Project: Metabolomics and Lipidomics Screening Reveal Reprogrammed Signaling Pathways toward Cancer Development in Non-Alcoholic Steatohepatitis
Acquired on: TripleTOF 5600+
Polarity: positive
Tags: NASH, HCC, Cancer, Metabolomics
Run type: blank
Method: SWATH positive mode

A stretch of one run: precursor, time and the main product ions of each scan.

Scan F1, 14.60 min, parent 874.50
# VERY STRONG (above 70% of base peak)
622.4376,668.4783,672.3721,714.4290,739.3566,854.4174,859.4060,864.5154,870.4779
# STRONG (30-70%)
486.5630,560.4784,650.5132,738.3892,871.2838

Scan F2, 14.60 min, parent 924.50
# VERY STRONG (above 70% of base peak)
692.3801,842.2476,906.4166,907.2717,913.2730,922.0095
# STRONG (30-70%)
355.0832,708.3650,710.3304,768.2888,786.2714,795.4419,840.2481,906.2758

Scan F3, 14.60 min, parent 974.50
# VERY STRONG (above 70% of base peak)
698.3901,844.2347,858.2211,918.1573,966.4861
# STRONG (30-70%)
112.8978,560.5056,696.3746,708.3547,770.3093,900.2099,914.1932,932.1811,965.5373

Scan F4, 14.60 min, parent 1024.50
# VERY STRONG (above 70% of base peak)
1002.1292,1004.4792,1009.8100,1010.0743,1013.2717,1020.1719,1020.5201
# STRONG (30-70%)
636.4298,710.3388,826.2651,1000.1869,1015.7704,1016.1371,1022.5262

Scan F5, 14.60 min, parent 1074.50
# VERY STRONG (above 70% of base peak)
657.2510,988.0618,992.0656,1053.5483,1059.3597,1059.5187,1068.5333,1070.3685
# STRONG (30-70%)
1050.6624,1057.5382,1064.6094,1065.3530,1065.5651,1069.3579

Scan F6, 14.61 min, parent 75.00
# VERY STRONG (above 70% of base peak)
59.0495
# STRONG (30-70%)
69.0434
# MEDIUM (10-30%)
53.0009,53.0388,70.0654,72.0798
# WEAK (below 10%)
51.0210,55.0536,58.0664,60.0503,60.0795,61.0307,67.0547,73.0649

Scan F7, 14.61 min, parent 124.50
# VERY STRONG (above 70% of base peak)
58.0649,118.0852
# STRONG (30-70%)
59.0492
# MEDIUM (10-30%)
55.0535,59.0727,65.0382,72.0814,73.0636,77.0391,93.0571,108.0786,114.0892,121.0308,122.0939

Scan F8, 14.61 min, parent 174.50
# VERY STRONG (above 70% of base peak)
158.1552
# STRONG (30-70%)
135.0441,149.0241
# MEDIUM (10-30%)
59.0502,73.0647,91.0563,105.0702,133.0672,135.1027,155.0989,158.0994,159.0843,163.1229,171.1463

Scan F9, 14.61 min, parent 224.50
# VERY STRONG (above 70% of base peak)
149.0246
# STRONG (30-70%)
205.1588,220.1815
# MEDIUM (10-30%)
77.0387,91.0547,93.0701,133.1020,159.0647,165.0566,173.0806,193.1604,207.1710,214.0912,217.1110

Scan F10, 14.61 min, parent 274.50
# VERY STRONG (above 70% of base peak)
149.0243
# MEDIUM (10-30%)
150.0279,256.3018
# WEAK (below 10%)
121.0293,201.0489,205.0876

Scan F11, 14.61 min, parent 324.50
# VERY STRONG (above 70% of base peak)
113.0595,314.3408
# MEDIUM (10-30%)
98.9832,112.8965,171.1351,312.3216,315.3462,317.1149
# WEAK (below 10%)
59.0578,91.0523,114.8911,316.1983,318.1122,318.2820

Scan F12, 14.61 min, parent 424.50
# VERY STRONG (above 70% of base peak)
413.1563
# STRONG (30-70%)
112.8937,409.1815,415.1685,419.2704
# MEDIUM (10-30%)
113.0596,147.0661,149.0225,185.1180,221.0816,387.1831,404.2456,414.1589,421.2241
